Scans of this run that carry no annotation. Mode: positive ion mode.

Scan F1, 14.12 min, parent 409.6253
285.1403 999
339.1730 421
283.1226 316
286.1187 165
189.0341 161
391.2921 144
284.1576 129
257.1323 116
311.2342 105
133.0777 95
229.1485 88
267.1055 87
321.2059 83
217.0555 80

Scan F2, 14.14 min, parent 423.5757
405.3479 999
297.1927 930
311.2621 766
309.2294 639
406.3230 400
325.2417 390
269.1570 188
382.1709 185
310.2358 179
267.1931 135
298.1832 131
312.2160 118
401.0365 112
404.2046 104

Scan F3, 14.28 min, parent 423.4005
406.3418 999
295.1481 771
405.2957 549
299.1226 452
407.3566 443
205.0496 372
403.3481 328
309.1864 312
195.0544 264
324.3201 264
311.1884 252
323.2269 250
379.3482 249
259.0666 249

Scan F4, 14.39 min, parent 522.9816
298.3373 999
270.3068 755
271.2480 113
296.2099 78
255.0464 59
506.1469 34
463.4084 29
322.1886 27
197.0024 25
508.0220 24
481.4905 24
286.2134 23
283.1769 23
507.3982 22

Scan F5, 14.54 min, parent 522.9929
298.3224 999
465.3489 763
270.3202 672
297.1703 490
296.3262 232
255.0756 224
407.3513 164
268.2366 145
506.3362 132
477.2891 130
505.2742 120
463.4299 120
271.2478 119
239.1559 110

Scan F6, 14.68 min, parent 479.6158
197.0753 999
349.1129 110
461.3095 108
462.2582 101
435.2179 81
198.1033 79
461.4466 73
422.2700 73
379.2042 69
437.2852 61
407.3541 61
353.1081 59
458.7982 59
420.3750 56

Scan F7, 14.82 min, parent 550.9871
298.3622 999
535.3567 995
533.1826 228
299.2714 188
256.9796 149
505.1760 146
534.2474 140
343.1050 134
256.0389 123
283.0462 123
393.1042 113
489.3299 85
229.0587 75
408.2983 71

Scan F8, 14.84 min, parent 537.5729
255.0840 999
197.0723 175
256.0901 107
491.3718 93
213.0968 84
492.3331 34
493.3239 28
492.1268 26
198.0627 19
519.3874 19
327.0933 18
164.9593 14
253.1258 14
479.2681 13

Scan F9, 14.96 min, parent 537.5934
255.1291 999
256.1098 187
497.1918 167
197.0494 133
213.0318 53
491.2633 46
361.1298 28
214.0589 27
331.1799 23
353.0230 21
518.3718 21
324.1469 19
300.1781 18
297.0716 18

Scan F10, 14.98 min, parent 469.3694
467.2086 999
337.0944 693
451.2200 686
339.1036 628
340.0870 565
398.2123 539
283.0798 503
407.1044 445
341.1404 370
327.1241 335
428.3009 317
163.0187 312
342.1387 310
413.2120 300

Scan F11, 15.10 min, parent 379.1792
253.1714 999
159.1068 919
157.0885 915
171.1322 889
267.1495 690
295.2043 676
197.0806 659
293.1836 618
281.2093 506
309.2209 458
251.1222 327
239.1060 304
141.0254 290
195.0708 262

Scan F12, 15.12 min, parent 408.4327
350.2484 999
366.2825 783
226.1296 308
380.2175 240
390.2991 238
364.2747 237
268.1359 232
367.2802 228
351.2604 219
240.1371 197
294.1167 136
391.3072 119
381.3068 106
227.0968 100

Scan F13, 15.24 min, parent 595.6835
313.1620 999
255.1092 261
271.0937 200
314.1580 147
577.2063 49
315.2307 41
272.1255 37
576.7009 22
213.0152 18
509.2764 17
256.1234 17
510.3202 16
577.4106 15
578.1971 14

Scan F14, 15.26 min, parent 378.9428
293.1322 999
251.1819 418
253.1370 382
294.1710 181
197.0871 173
307.2368 170
157.0855 152
171.0586 151
335.2130 131
195.0915 131
199.1353 125
155.0527 124
185.1461 124
225.1659 123

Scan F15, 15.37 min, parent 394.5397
134.0998 999
268.1130 747
323.2329 408
322.2133 276
269.1182 272
335.2647 123
267.1800 122
199.0877 87
251.1302 82
135.0573 77
173.0092 54
324.1714 52
213.0708 47
282.2279 47

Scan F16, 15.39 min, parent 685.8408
515.3297 999
640.3012 448
405.1490 236
641.2643 109
196.0656 72
683.3340 67
681.3978 64
669.3518 62
352.8971 57
599.2732 51
665.1631 41
427.2344 39
652.7408 35
493.3495 34

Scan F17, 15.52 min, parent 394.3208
268.1383 999
269.1452 415
267.1501 250
335.2711 132
134.1080 131
199.1185 114
309.1677 88
211.1442 87
323.1703 83
173.1116 78
251.1739 68
270.1049 67
253.1225 54
265.1803 54

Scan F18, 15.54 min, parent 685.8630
640.2730 999
641.2760 344
515.3815 208
196.1561 89
429.1065 78
640.9459 72
615.5660 68
538.1782 64
516.3002 54
668.2866 53
683.5287 51
616.3759 48
651.3858 44
642.4021 44

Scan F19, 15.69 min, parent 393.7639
268.1055 999
337.2351 915
269.1186 522
375.2505 379
335.2828 367
377.2770 260
311.1860 238
267.1009 227
187.0871 170
307.2074 163
253.1289 157
336.2811 156
213.0930 146
134.1011 145

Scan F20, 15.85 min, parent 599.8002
349.1471 999
563.3379 314
459.2572 311
581.4309 253
545.5084 201
319.2014 172
555.1746 172
285.0327 152
582.2122 129
320.2661 119
526.3657 112
361.0706 104
525.4816 103
583.3384 101

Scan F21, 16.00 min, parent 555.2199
519.3817 999
553.3818 649
520.3592 230
461.4187 166
371.1761 130
327.2004 122
511.2502 114
313.1150 99
521.3973 97
273.0511 83
311.2494 77
328.2241 77
230.0174 74
257.0754 70

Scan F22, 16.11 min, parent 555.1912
519.3824 999
520.3627 287
553.3717 261
461.3706 191
528.3432 158
462.4088 38
521.3600 36
511.2192 28
230.0426 26
537.2815 25
237.0807 23
258.0341 23
327.1105 22
463.3853 22

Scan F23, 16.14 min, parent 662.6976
549.2297 999
336.1371 948
449.2392 400
550.2398 256
337.1505 206
218.0671 148
551.2021 111
354.1079 75
450.1385 65
607.3232 53
338.0969 53
236.0732 47
552.2590 37
407.1935 35

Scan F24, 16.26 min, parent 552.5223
257.0288 999
229.0424 992
256.0463 731
213.0499 183
240.9901 176
509.3465 162
230.0309 150
258.0282 148
247.0330 138
480.2717 137
214.0099 127
494.3557 127
186.0414 122
259.0748 103

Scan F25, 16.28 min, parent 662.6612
549.2715 999
336.1237 952
449.2280 298
550.2442 243
337.1521 219
218.1009 187
551.2321 181
354.1049 157
236.0779 61
495.1510 50
338.1664 45
607.3398 38
450.2249 36
490.3911 34

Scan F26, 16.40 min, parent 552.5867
229.0388 999
257.0322 766
256.0423 635
258.0331 178
213.0798 154
186.0230 152
230.0599 129
241.0191 105
535.3337 99
259.0119 75
534.3342 75
536.3718 75
242.0964 67
214.0019 62

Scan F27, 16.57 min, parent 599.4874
449.1386 999
555.1978 945
415.0823 863
478.8678 782
371.0561 754
582.5159 632
307.0843 554
185.1016 453
423.2744 445
580.4325 420
581.1849 403
487.2735 401
442.2093 363
217.0845 357

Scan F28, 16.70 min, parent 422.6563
336.2561 999
337.2435 391
134.0883 267
148.1083 124
350.2330 79
322.2635 77
351.2627 71
296.1670 66
195.1043 43
135.1015 40
323.2197 36
338.2696 33
377.2147 33
364.2528 27

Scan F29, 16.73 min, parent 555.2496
553.2866 999
528.3910 579
371.1271 387
511.3944 364
327.1363 266
279.0531 178
270.1473 176
536.5957 174
256.9907 161
356.2981 158
493.2964 155
529.3210 138
537.2967 133
282.9905 127

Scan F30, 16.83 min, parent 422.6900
336.2183 999
337.2208 324
350.2886 105
134.1084 101
148.0475 85
322.2243 83
351.2948 72
338.2359 55
364.3136 23
162.1222 23
149.1392 21
195.1170 20
239.1368 19
352.2750 18

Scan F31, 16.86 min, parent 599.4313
555.1993 999
371.2113 451
255.2097 392
530.9602 375
536.2000 374
331.1157 364
415.1255 349
319.2476 291
572.6463 274
565.4553 251
519.2538 246
200.0218 243
436.4280 227
400.0529 205

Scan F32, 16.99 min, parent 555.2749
553.3430 999
511.2582 656
327.1727 412
371.1753 392
257.0675 329
258.0654 248
384.2104 230
298.0427 227
283.2970 223
449.1276 221
537.2977 217
520.1468 204
432.3346 191
329.2023 188

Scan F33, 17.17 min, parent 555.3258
553.3511 999
528.4062 565
371.1544 422
511.1634 412
327.0807 411
539.2397 371
538.3829 367
536.4227 247
257.0080 211
328.0235 210
372.1414 204
464.1783 195
537.2721 194
509.2408 178

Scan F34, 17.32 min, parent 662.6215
549.2375 999
336.1455 955
449.2268 360
550.2245 251
337.1581 173
551.2564 143
354.1363 125
218.1089 80
450.2455 71
495.2906 71
236.0066 62
355.2084 44
552.3102 42
491.2889 35

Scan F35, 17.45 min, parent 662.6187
549.2518 999
336.1231 873
449.2349 394
550.2263 220
337.1429 188
551.2716 109
495.1635 98
354.1589 90
218.0810 81
450.2381 80
607.1919 46
235.9340 40
489.3130 38
496.2212 36

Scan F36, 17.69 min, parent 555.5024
511.1771 999
521.4219 835
536.3708 606
533.3287 510
483.4151 496
235.0963 483
232.9997 480
473.1956 425
534.0383 421
327.1256 411
298.2404 399
357.9907 375
513.2721 346
537.2297 325

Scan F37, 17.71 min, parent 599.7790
555.2134 999
543.3936 699
451.2249 565
319.1914 452
500.7817 412
564.3924 352
449.0885 306
337.1841 303
580.8314 299
575.0909 298
531.4623 296
580.4331 280
553.5138 273
578.0102 259

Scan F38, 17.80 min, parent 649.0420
441.2650 999
591.3632 594
296.2966 539
385.1852 400
442.2757 280
347.1745 244
592.2961 223
329.1672 176
326.3336 166
353.4146 110
291.0374 107
443.2739 99
535.2578 87
603.3041 79

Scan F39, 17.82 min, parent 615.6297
597.4531 999
598.4763 372
523.4189 327
337.2639 193
505.4257 164
524.4625 156
541.4041 152
339.3233 122
545.4647 114
517.4320 111
557.4456 108
531.2717 95
317.2134 84
315.2844 79

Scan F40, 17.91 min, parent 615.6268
597.4136 999
598.4507 322
523.4273 285
541.3851 135
505.2754 96
599.4568 89
559.4352 84
325.2542 75
524.4291 75
542.3832 72
489.3811 65
461.3308 64
338.3834 64
339.1839 63

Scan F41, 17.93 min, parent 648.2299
441.2689 999
591.3657 499
385.2214 370
442.2480 227
296.3494 223
347.1712 156
329.1156 130
592.3175 128
291.0728 97
235.0031 96
386.1797 82
535.2605 68
593.4161 67
348.1208 48

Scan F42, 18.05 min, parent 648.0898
441.2771 999
591.3254 389
385.2118 331
442.2309 296
347.1987 170
296.2946 160
329.1562 154
592.2976 145
291.1790 105
235.0279 94
535.2711 82
326.3612 57
367.0730 55
423.2663 43

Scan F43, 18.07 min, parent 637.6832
357.2775 999
619.5692 561
621.2044 473
431.2289 472
295.1155 463
301.2214 453
486.2729 433
613.0565 416
304.0519 360
628.1494 347
627.5632 345
614.2408 309
542.5532 301
527.2094 296

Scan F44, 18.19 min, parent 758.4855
664.3782 999
739.4460 554
740.5924 529
665.2570 504
738.4615 366
738.6633 358
666.2405 338
670.4280 302
741.5245 296
711.2604 283
737.9761 281
677.4659 270
710.2744 235
748.7097 208

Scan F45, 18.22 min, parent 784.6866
769.5209 999
757.5352 710
709.9263 552
735.4428 546
764.4785 540
782.8031 514
742.6161 508
763.8618 499
683.3754 486
774.7032 481
599.4482 448
695.0841 418
694.4282 412
599.6289 369

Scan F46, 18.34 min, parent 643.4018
555.2855 999
427.3177 759
599.3187 645
581.7421 622
565.5223 533
556.0582 484
598.1782 477
599.6101 475
196.1657 439
567.0076 432
214.0150 399
596.6757 398
636.6196 387
545.1085 373

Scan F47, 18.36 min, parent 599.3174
555.1993 999
317.1456 798
557.9302 544
589.6158 514
579.9887 508
488.0846 460
576.3489 457
552.0681 405
505.9521 396
337.1781 391
436.1786 385
537.4030 384
518.3342 344
545.3700 338

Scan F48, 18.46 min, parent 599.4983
555.1981 999
557.1466 877
485.5540 504
538.1658 477
424.8054 464
493.1158 451
537.2816 441
556.0958 380
486.2741 343
556.3405 340
540.6141 327
406.1470 313
526.7490 308
229.0529 281

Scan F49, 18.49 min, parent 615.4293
597.3421 999
596.4161 537
554.7272 437
337.2515 339
579.1182 320
334.1001 296
592.3295 285
523.5203 279
598.3687 259
556.9077 250
186.1467 242
557.5883 235
574.6561 231
219.1155 208

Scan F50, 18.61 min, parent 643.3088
620.0847 999
544.5798 880
543.2273 825
564.5889 809
584.4431 777
542.5604 735
535.8971 688
640.2771 683
601.5112 678
607.1442 675
197.1120 664
196.1007 664
626.3624 615
625.2117 595

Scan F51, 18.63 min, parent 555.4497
536.1418 999
495.0358 703
493.0846 669
362.8215 613
473.5314 576
533.9777 568
455.1955 540
552.1989 533
499.2917 506
511.0437 503
509.6633 459
363.8033 450
490.9794 449
496.2461 442

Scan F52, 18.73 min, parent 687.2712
669.3015 999
640.3340 664
668.3884 649
639.7335 324
678.7205 267
614.5261 266
641.2359 264
594.4919 249
643.3242 232
558.6991 221
587.4592 220
664.8351 208
610.9255 203
606.1806 200

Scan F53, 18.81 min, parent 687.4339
641.7896 999
669.4133 766
643.3962 651
609.0930 643
361.8502 548
595.8207 504
667.9746 500
645.2224 416
582.9327 392
588.1469 392
375.1790 384
669.8223 383
339.2719 378
640.1923 376

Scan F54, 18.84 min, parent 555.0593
398.4606 999
456.3030 976
497.0413 973
494.7367 962
509.5843 956
525.2216 813
508.6742 793
496.1970 747
434.9906 734
477.3053 699
526.2444 691
513.2098 674
495.8833 648
498.0705 601

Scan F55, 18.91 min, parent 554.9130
530.0850 999
507.8970 930
408.0533 876
455.2390 873
478.0180 868
532.9926 834
361.9775 832
539.1323 831
434.7718 777
511.2407 684
450.0432 680
441.3366 641
531.9603 624
467.8657 615

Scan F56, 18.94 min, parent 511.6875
493.2963 999
467.2527 965
473.4009 952
494.9391 876
505.5423 810
479.5661 770
508.9939 730
491.5513 714
372.9282 667
495.7910 603
437.3315 581
489.3774 559
245.1465 546
448.8654 544

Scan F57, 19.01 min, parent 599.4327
554.9445 999
555.2427 689
569.1217 659
581.3693 614
467.6794 450
505.2786 406
379.1778 371
555.4268 364
551.3655 352
547.0845 347
538.1168 328
556.1389 327
536.2353 320
555.6731 320

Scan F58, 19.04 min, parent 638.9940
621.2335 999
196.1444 831
427.2131 360
314.1713 295
527.2310 277
186.2093 221
214.2123 210
620.2743 180
612.3957 127
213.9628 112
499.1406 111
228.0219 77
591.8354 70
610.2472 63

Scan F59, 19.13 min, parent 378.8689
171.0540 999
253.1481 906
157.0559 819
197.0863 740
255.1623 668
187.0490 610
159.1110 606
227.0034 570
199.1286 520
223.2095 447
293.1872 444
213.1733 438
247.0532 430
332.0848 396

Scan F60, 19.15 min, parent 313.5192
221.2806 999
111.1016 477
296.3338 400
123.1197 357
239.1161 356
126.1157 297
295.9910 227
236.0612 208
257.0118 206
257.1883 193
203.1151 176
179.2090 167
178.1151 163
271.1777 154

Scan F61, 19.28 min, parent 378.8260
199.1320 999
171.0854 894
159.0198 799
309.1504 633
251.0763 520
183.1350 519
253.1848 428
185.1296 400
128.0481 396
157.1104 390
293.9906 383
295.1143 380
188.0998 329
215.1201 305

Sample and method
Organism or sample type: Fungi
Mass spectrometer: amaZon X
Preparation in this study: Crude extracts of fungal strains in pure culture analysed by UPLC-ESI-MS/MS on an amaZon X ion trap.
Material: crude extract of pure fungal culture
Setting: root endosphere isolate
Method: UPLC-ESI-MS/MS, amaZon X
Dataset: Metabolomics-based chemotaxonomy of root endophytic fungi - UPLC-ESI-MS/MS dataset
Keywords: Endophytes, Fungi
MassIVE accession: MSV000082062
